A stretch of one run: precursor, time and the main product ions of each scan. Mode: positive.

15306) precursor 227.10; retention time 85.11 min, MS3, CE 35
MZ           Int.
141.332      31
169.133      483
197.119      960
199.003      999
209.208      149

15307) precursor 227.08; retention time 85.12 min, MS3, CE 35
MZ           Int.
140.936      47
168.923      432
197.055      858
199.094      999
209.035      94

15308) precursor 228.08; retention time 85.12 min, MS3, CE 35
MZ           Int.
142.091      70
168.971      54
170.066      346
198.057      799
199.025      125
200.120      999
210.011      66

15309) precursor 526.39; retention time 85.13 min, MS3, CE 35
MZ           Int.
171.189      37
180.993      999
185.257      37
187.243      49
199.087      39
234.987      107
269.272      128
467.470      315

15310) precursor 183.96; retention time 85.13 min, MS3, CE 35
MZ           Int.
59.888       144
86.017       999
124.962      548
166.115      174

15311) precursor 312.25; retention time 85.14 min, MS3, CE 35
MZ           Int.
112.096      230
164.020      66
227.052      999

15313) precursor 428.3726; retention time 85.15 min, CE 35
MZ           Int.
249.126      40
267.097      264
369.355      999

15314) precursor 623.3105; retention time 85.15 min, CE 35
MZ           Int.
227.067      77
262.077      39
312.205      999
580.594      35
581.625      30

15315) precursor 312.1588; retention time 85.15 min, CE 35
MZ           Int.
111.939      167
113.048      45
164.091      37
165.118      31
227.054      999
228.050      727

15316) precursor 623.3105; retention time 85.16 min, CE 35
MZ           Int.
227.017      133
312.184      999
313.266      574
581.563      37
582.568      41
603.356      34
605.456      44

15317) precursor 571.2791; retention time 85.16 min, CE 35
MZ           Int.
166.105      110
201.063      83
276.091      44
286.152      217
312.205      45
322.304      37
331.127      36
336.410      30
363.984      78
385.447      33
401.289      52
442.037      37
444.180      678
449.238      53
458.379      160
486.287      999
499.115      55
553.170      50

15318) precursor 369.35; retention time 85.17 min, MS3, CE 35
MZ           Int.
125.082      35
136.909      32
249.042      52
267.096      999

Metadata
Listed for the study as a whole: food metagenome, blank sample
Instrument: LTQ-FT (Thermo Fisher Scientific)
Sample: organism: food metagenome; food: Pork sausage Vienna
Project: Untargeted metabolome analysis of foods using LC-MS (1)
